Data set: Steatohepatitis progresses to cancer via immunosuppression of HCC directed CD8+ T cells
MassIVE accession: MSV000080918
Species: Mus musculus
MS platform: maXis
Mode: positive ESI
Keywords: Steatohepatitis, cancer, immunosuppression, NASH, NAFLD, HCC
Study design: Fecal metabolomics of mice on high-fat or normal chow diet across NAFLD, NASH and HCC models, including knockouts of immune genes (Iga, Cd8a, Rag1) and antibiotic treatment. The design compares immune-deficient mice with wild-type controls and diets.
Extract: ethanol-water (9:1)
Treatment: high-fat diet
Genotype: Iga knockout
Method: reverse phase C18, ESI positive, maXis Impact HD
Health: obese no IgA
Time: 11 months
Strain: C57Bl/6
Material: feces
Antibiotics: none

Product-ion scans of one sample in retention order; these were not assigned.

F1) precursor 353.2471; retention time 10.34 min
mz,intensity
81.0702,3
147.1170,4
155.1441,3
179.1793,4
193.0567,3
279.8189,4
287.2303,3
351.2332,14
351.2874,73
353.2466,100

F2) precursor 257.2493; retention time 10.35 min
mz,intensity
75.0425,3
84.0520,3
85.0970,3
89.0656,4
98.1049,3
121.1003,3
145.1238,4
201.1862,4
215.2017,4
257.2499,100

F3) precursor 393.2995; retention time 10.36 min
mz,intensity
143.0013,1
158.9951,1
160.9756,1
349.1888,1
351.2881,3
354.1910,1
367.1980,1
372.2110,2
391.2859,3
393.2994,100

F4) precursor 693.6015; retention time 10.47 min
mz,intensity
351.2207,3
351.2898,100
352.2931,34
353.2958,4
363.2889,15
364.3016,3
365.3043,59
366.3104,13
691.4610,4
691.5245,4

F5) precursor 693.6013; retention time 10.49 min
mz,intensity
351.2103,1
351.2888,100
352.2934,28
353.2955,3
363.2885,19
364.2957,4
365.3049,42
366.3052,11
690.4908,3
691.5054,5

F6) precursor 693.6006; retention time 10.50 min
mz,intensity
351.2883,100
352.2913,25
353.2589,2
353.2934,3
363.2896,17
364.2904,4
365.3045,34
366.3086,8
690.4967,6
691.5107,9

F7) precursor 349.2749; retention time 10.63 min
mz,intensity
97.1016,1
111.1126,2
175.0714,1
218.1930,1
234.2076,1
243.1878,1
305.2496,5
328.8247,2
347.2560,3
349.2753,100

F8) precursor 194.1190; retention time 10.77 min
mz,intensity
109.0976,6
120.0455,5
125.0699,5
135.0444,20
136.0229,6
152.1479,5
183.1238,8
194.1194,100

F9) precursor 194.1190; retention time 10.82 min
mz,intensity
111.0830,4
126.9646,6
135.0415,11
194.1195,100

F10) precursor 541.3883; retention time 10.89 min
mz,intensity
187.1505,2
203.1458,3
205.1231,2
219.1344,6
261.1537,3
282.2818,3
318.2192,9
539.3727,33
539.4865,2
541.3871,100

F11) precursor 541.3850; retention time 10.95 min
mz,intensity
124.0609,4
219.1359,4
262.1631,8
521.4156,7
523.3862,4
533.2847,4
538.3899,4
538.5430,4
539.3738,37
541.3889,100

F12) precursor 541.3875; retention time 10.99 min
mz,intensity
104.0981,5
149.1368,8
231.1743,6
280.2527,5
318.2151,7
521.4115,5
523.3815,6
529.4362,5
539.3722,31
541.3901,100

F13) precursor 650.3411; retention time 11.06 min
mz,intensity
126.0524,21
138.0553,26
186.0770,20
204.0872,32
252.2699,20
264.2708,37
366.1427,32
647.4366,19
648.8367,24
650.3394,100

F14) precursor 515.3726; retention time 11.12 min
mz,intensity
119.0855,5
199.1577,5
361.3080,7
454.3899,5
512.4116,5
512.5393,5
513.3125,5
513.3542,29
513.4913,5
515.3757,100

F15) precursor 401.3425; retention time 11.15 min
mz,intensity
95.0826,9
130.0755,9
133.1055,10
161.1334,14
183.1194,10
196.1284,16
211.1468,10
229.1585,11
383.3316,13
401.3397,100

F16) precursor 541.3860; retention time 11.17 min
mz,intensity
161.0949,3
298.1272,4
401.4177,4
441.2890,4
471.2677,3
485.2835,4
504.4202,5
538.4274,4
539.3799,17
541.3876,100

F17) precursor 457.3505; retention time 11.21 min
mz,intensity
144.9872,7
172.0783,9
240.2711,8
298.2589,46
299.2754,10
308.3412,8
411.3402,7
440.3247,8
455.3302,15
457.3481,100

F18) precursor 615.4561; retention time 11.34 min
mz,intensity
138.0622,6
184.8981,7
219.1373,6
264.2643,8
335.2188,12
612.3994,7
612.4490,6
613.4486,100
613.6046,6
615.4580,88

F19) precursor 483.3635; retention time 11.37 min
mz,intensity
86.0937,8
228.2352,18
282.2834,8
293.2213,9
300.2940,17
324.2769,23
419.3419,8
480.3623,8
481.3718,17
483.3654,100

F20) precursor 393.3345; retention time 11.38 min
mz,intensity
173.1306,10
203.0253,9
248.2484,12
280.1334,10
292.1708,8
367.2523,19
391.2086,10
391.3170,18
391.3494,9
393.3311,100

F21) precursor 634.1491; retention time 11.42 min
mz,intensity
99.0823,13
226.0634,16
299.0625,14
307.2672,16
357.0691,17
373.1058,15
374.1078,26
631.4702,36
632.4882,18
634.1519,100

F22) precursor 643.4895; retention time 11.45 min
mz,intensity
140.0138,6
177.1114,5
263.1553,6
279.2320,6
347.2623,8
521.3712,5
578.4409,5
640.4514,8
641.4764,76
643.4886,100

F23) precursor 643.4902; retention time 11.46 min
mz,intensity
87.0558,4
317.1999,5
336.2231,5
623.4713,4
639.4549,4
640.4355,6
640.4822,10
641.3982,7
641.4764,83
643.4879,100

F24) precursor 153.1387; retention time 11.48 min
mz,intensity
135.9216,7
153.1374,100

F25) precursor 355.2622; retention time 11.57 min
mz,intensity
81.0683,10
140.9866,5
170.9735,6
187.1503,6
203.1338,6
222.1543,6
261.0667,6
278.1993,10
337.2154,6
355.2646,100

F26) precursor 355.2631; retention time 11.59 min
mz,intensity
170.9929,7
188.0183,10
221.1953,7
229.1235,7
251.1245,10
252.1007,10
301.2116,8
308.3019,8
353.1609,8
355.2590,100

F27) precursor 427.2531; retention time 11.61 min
mz,intensity
95.0872,13
123.1138,17
147.1214,10
164.9869,14
177.1687,11
180.9807,10
197.0116,14
228.9979,12
425.3793,13
427.2521,100

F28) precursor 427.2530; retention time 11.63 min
mz,intensity
165.9875,12
179.0014,33
180.9837,12
194.9975,65
197.0112,18
247.0634,18
281.0688,17
408.3058,10
425.2924,15
427.2499,100

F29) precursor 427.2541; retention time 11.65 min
mz,intensity
164.9891,16
179.0013,34
180.9802,17
194.9996,16
198.9906,15
213.0104,27
229.0000,20
263.0569,17
425.2888,15
427.2526,100

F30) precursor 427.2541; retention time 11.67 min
mz,intensity
163.1386,15
178.9996,23
182.9928,13
194.9957,15
213.0086,16
214.9843,30
229.2014,13
265.0783,28
425.3246,14
427.2546,100

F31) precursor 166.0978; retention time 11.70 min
mz,intensity
84.0439,10
84.0832,14
106.0648,8
120.0812,7
121.0839,12
124.0879,21
149.0272,7
166.0955,100

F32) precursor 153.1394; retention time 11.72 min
mz,intensity
152.0899,27
153.0703,8
153.1003,8
153.1410,100

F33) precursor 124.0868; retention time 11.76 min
mz,intensity
116.9685,2
124.0864,100

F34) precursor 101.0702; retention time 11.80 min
mz,intensity
98.0060,15
101.0696,100

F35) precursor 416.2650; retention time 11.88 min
mz,intensity
85.0273,15
384.7663,10
394.2495,15
395.7559,100
396.2466,16
396.7511,35
404.7590,58
405.2644,38
405.7558,24
406.7750,16

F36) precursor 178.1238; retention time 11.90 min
mz,intensity
91.0488,10
153.9792,13
178.1262,100

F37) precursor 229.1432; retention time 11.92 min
mz,intensity
110.0623,6
119.9768,7
131.0464,7
135.9709,12
145.9550,7
168.9780,11
172.9765,11
184.9683,8
186.9808,11
229.1425,100

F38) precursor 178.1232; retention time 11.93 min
mz,intensity
119.0499,27
125.0749,12
135.9281,12
137.1100,7
139.1245,8
152.0809,6
153.9391,7
178.1243,100

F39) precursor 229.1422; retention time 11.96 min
mz,intensity
107.0615,8
119.9764,10
145.9503,11
147.9584,14
163.9678,14
174.0677,8
184.8938,7
186.9834,9
211.1329,10
229.1441,100

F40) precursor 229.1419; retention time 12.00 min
mz,intensity
100.0754,6
120.9584,5
129.9671,4
138.9073,9
160.1331,6
181.9777,7
186.9745,6
201.1009,5
201.1315,6
229.1433,100

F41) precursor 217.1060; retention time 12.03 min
mz,intensity
90.9743,12
118.0846,13
133.9324,17
153.9353,14
157.1446,11
158.0850,12
176.0639,12
176.9463,14
202.0962,15
217.1085,100

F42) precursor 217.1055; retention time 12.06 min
mz,intensity
90.9749,12
174.9578,9
217.1060,100

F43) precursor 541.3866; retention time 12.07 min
mz,intensity
219.0987,5
236.2558,5
269.1829,6
313.2759,5
378.2364,4
415.1711,4
505.4365,5
538.3886,9
539.3575,8
541.3892,100

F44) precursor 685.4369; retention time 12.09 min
mz,intensity
168.9747,3
184.0746,33
185.0772,3
323.2682,3
325.2784,3
647.4647,6
683.4833,22
683.5173,19
683.5995,3
685.4368,100

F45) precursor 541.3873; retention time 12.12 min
mz,intensity
246.1636,6
290.1917,8
300.2932,4
393.1988,5
524.4054,4
538.4131,9
538.5278,10
539.3669,11
539.4052,9
541.3873,100

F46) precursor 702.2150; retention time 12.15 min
mz,intensity
184.0757,37
223.0663,56
225.0454,55
299.0633,72
355.0687,56
371.1051,100
372.1074,42
445.1251,40
446.1246,43
699.5099,38

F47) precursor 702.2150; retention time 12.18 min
mz,intensity
223.0645,49
225.0465,22
297.0850,25
299.0642,32
355.0705,44
359.0285,22
371.1043,100
372.1032,30
445.1222,56
699.5201,27

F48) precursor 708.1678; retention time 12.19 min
mz,intensity
313.2811,19
357.0735,19
372.1026,15
373.0992,26
375.0954,14
448.1104,10
704.5342,10
705.5086,14
705.5455,12
708.1671,100

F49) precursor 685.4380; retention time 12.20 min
mz,intensity
184.0741,25
185.0802,4
213.1780,4
225.0544,4
250.2550,7
277.2245,4
375.2169,4
682.4589,4
683.4996,12
685.4357,100

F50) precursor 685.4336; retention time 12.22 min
mz,intensity
184.0746,29
250.2490,5
300.2928,3
355.2657,3
445.1160,5
488.4714,3
668.5489,8
669.5490,3
683.5051,13
685.4346,100

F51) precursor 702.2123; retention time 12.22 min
mz,intensity
184.0740,69
223.0611,47
297.0817,31
299.0613,37
355.0701,73
371.1017,100
372.0983,40
429.0932,35
445.1279,66
699.5135,68

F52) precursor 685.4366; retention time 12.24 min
mz,intensity
132.1245,4
184.0727,29
250.2559,3
297.0817,3
329.7815,3
341.0222,3
378.2784,3
669.5265,5
683.4957,10
685.4386,100

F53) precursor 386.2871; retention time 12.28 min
mz,intensity
106.0649,100
111.1189,4
189.1598,4
239.1471,4
261.1182,4
267.0994,5
291.1424,4
319.8181,3
339.2515,4
386.2848,12

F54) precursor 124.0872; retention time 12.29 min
mz,intensity
83.0591,1
124.0867,100

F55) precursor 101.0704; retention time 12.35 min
mz,intensity
98.0049,7
99.0049,9
101.0702,100

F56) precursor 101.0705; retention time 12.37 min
mz,intensity
98.9981,7
101.0696,100

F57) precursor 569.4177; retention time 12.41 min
mz,intensity
117.0702,4
208.1071,5
262.1562,9
283.2833,4
290.1937,7
300.2906,4
566.4855,8
567.4030,6
567.4385,5
569.4202,100

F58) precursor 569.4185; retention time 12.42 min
mz,intensity
164.9242,3
191.1050,5
262.1558,13
282.2827,3
283.2803,4
290.1870,4
549.4525,4
554.5197,3
567.4047,3
569.4185,100

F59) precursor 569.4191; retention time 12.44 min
mz,intensity
122.0924,2
191.1089,9
200.8995,3
262.1572,10
264.2690,4
290.1882,10
300.2996,3
397.3954,2
567.4047,10
569.4189,100

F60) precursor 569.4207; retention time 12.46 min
mz,intensity
140.0810,3
159.1224,3
191.1055,8
247.1272,3
262.1595,3
290.1845,4
538.4100,3
567.4116,11
567.4693,4
569.4184,100

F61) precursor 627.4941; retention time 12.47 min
mz,intensity
346.2482,6
365.3153,5
366.3174,4
607.4734,4
609.4926,9
624.4713,24
625.4119,11
625.4818,100
625.5518,25
627.4942,70

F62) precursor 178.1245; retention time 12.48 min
mz,intensity
109.0746,8
119.0442,5
135.9348,7
161.1021,6
178.1244,100

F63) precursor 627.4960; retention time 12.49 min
mz,intensity
115.0878,3
346.2489,4
347.2555,2
366.3006,2
607.4820,3
609.4853,3
624.4760,13
625.4803,100
625.5507,18
627.4959,74

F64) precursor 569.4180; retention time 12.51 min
mz,intensity
138.0612,4
155.1171,5
164.9212,9
191.1046,19
219.1398,4
262.1509,6
263.2507,4
566.3946,6
567.4315,7
569.4186,100

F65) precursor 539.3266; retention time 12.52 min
mz,intensity
129.0239,9
163.1539,9
258.1624,9
282.2807,10
497.2821,64
498.2794,14
499.2825,10
525.4597,12
536.5044,10
539.3261,100

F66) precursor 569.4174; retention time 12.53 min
mz,intensity
191.1059,7
219.1109,2
253.0432,2
262.1560,3
283.2805,2
290.1938,4
397.3694,2
531.4418,3
567.4167,2
569.4205,100

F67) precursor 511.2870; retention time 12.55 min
mz,intensity
131.9093,7
142.9404,100
179.9383,7
224.2301,6
230.1321,6
256.2666,7
330.2622,9
331.2442,7
509.4261,6
511.2819,38

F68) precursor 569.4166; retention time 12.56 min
mz,intensity
164.9226,5
180.0784,5
191.1057,8
200.8992,3
290.1865,12
299.2605,3
313.2546,3
567.3930,4
567.4448,3
569.4167,100

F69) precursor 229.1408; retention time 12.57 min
mz,intensity
145.0864,8
147.0920,6
150.0745,8
163.9674,6
185.0063,4
189.1147,20
211.1282,11
212.1574,10
229.1448,100

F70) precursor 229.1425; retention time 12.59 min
mz,intensity
86.0971,9
119.9699,9
142.9909,5
145.9560,7
146.0978,5
148.0871,11
163.9673,10
184.8866,6
186.9894,8
229.1420,100

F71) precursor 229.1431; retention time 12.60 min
mz,intensity
85.1007,5
118.0838,4
145.9519,4
172.1351,4
186.9810,7
189.0980,4
189.1154,3
190.0986,6
211.1275,5
229.1442,100

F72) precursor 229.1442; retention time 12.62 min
mz,intensity
131.0627,8
186.9818,16
188.1330,8
229.1442,100

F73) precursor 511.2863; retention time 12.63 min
mz,intensity
101.0717,7
142.9386,100
144.9332,7
205.2054,5
251.1234,5
264.2664,4
282.2780,5
300.2880,7
490.4599,6
509.4246,6

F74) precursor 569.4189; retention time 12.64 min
mz,intensity
81.0726,3
109.1036,3
164.9197,6
200.9044,3
290.1636,3
290.1889,3
291.1986,3
513.2914,2
567.4255,5
569.4176,100

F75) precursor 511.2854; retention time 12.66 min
mz,intensity
81.0676,4
95.0878,4
123.0423,4
142.9386,100
211.2062,4
254.2829,4
282.2832,4
294.3208,4
349.2017,4
511.2875,18

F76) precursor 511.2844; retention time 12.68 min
mz,intensity
113.0158,5
120.0905,4
142.9388,100
144.9391,7
160.9557,5
177.1145,4
282.2789,8
369.3555,4
509.4532,8
511.2838,29

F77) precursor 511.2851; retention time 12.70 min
mz,intensity
89.0596,4
142.9377,100
144.9311,4
149.1344,4
173.0931,5
213.7619,5
282.2777,4
300.2971,6
509.3319,6
511.2841,30

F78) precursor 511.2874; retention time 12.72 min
mz,intensity
118.0848,4
138.0643,4
142.8940,4
142.9388,100
187.0740,4
259.2045,4
320.3200,4
449.3189,6
464.4130,4
511.2841,26

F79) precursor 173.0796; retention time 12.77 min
mz,intensity
130.0643,30
151.9412,7
157.0887,10
173.0812,100

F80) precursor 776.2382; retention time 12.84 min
mz,intensity
184.0750,100
223.0654,44
225.0458,34
299.0612,66
355.0724,65
356.0750,33
359.0327,33
371.1026,96
372.1029,42
445.1230,57

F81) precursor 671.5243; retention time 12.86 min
mz,intensity
263.1666,4
264.1721,3
307.1879,2
345.2454,3
362.2474,3
364.2650,3
602.5145,6
668.4948,9
669.5084,34
671.5271,100

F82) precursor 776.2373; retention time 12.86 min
mz,intensity
184.0749,100
225.0446,32
281.0504,15
299.0629,50
355.0743,41
356.0688,18
359.0254,16
371.1038,44
372.1094,21
445.1194,39

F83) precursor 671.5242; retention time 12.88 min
mz,intensity
207.1376,3
263.1633,4
347.2573,4
364.2637,4
668.4498,2
668.5052,4
669.4194,4
669.5114,28
669.9748,3
671.5238,100

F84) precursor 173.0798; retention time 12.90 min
mz,intensity
126.9666,9
130.0625,16
133.9282,14
134.0856,8
143.0484,12
173.0778,100

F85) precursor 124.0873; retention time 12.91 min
mz,intensity
83.0575,1
124.0877,100

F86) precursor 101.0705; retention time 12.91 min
mz,intensity
98.0086,14
101.0705,100

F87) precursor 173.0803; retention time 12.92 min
mz,intensity
112.0723,39
130.0605,100
131.0651,39
133.9327,15

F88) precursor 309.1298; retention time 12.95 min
mz,intensity
90.9771,11
109.1003,14
121.0950,6
151.0955,15
181.0900,7
195.0260,6
207.1735,7
245.0692,8
268.2966,14
309.1328,100

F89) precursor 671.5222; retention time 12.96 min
mz,intensity
263.1660,4
265.1719,3
277.2116,4
346.2298,3
364.2613,4
630.1253,2
668.4796,5
669.4350,5
669.5067,32
671.5223,100

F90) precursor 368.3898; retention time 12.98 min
mz,intensity
203.0232,7
210.0153,8
237.1122,8
264.2245,13
312.3304,20
349.2025,8
349.3137,11
355.7653,8
366.1379,7
368.3894,100

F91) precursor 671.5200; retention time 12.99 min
mz,intensity
95.0834,1
263.1622,2
264.1671,2
305.1335,1
347.2556,2
364.2663,2
668.4924,4
669.4202,3
669.5062,24
671.5222,100

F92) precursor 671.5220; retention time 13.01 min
mz,intensity
236.1823,3
263.1593,9
347.2574,6
364.2646,6
668.4930,4
669.4136,4
669.5114,24
669.9385,3
669.9794,3
671.5211,100

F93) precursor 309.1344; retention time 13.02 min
mz,intensity
87.0423,14
87.0740,9
148.1202,6
207.1263,8
225.0808,10
251.1611,10
270.2780,20
307.0971,8
307.1947,12
309.1318,100

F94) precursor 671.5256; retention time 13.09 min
mz,intensity
223.1321,3
303.1570,6
364.2505,3
478.2864,4
532.4644,5
586.4890,3
608.4684,3
668.4967,12
669.5057,52
671.5192,100

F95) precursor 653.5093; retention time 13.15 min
mz,intensity
117.0684,7
125.1345,8
251.2459,6
308.2592,26
330.2599,8
395.2964,10
637.5198,9
650.4763,9
651.4957,90
653.5118,100

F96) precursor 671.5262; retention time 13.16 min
mz,intensity
233.1506,3
304.1569,2
307.1865,2
347.2598,4
362.2632,2
596.4922,2
668.4871,14
669.4222,7
669.5081,54
671.5185,100

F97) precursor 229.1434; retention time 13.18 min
mz,intensity
90.9722,12
107.0610,6
120.9763,5
145.9550,7
160.9590,5
163.9679,11
186.9787,7
187.9825,5
189.1176,8
229.1422,100

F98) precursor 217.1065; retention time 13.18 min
mz,intensity
80.9482,7
217.1072,100

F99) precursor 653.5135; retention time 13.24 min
mz,intensity
219.1350,5
308.2559,7
345.2371,5
346.2527,9
550.4794,7
637.5143,11
650.4871,9
650.5443,6
651.4979,53
653.5118,100

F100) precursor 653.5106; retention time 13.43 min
mz,intensity
321.2487,2
344.2314,6
346.2512,7
348.2617,2
588.4299,2
602.9429,2
650.4792,5
651.4985,40
651.6422,2
653.5117,100
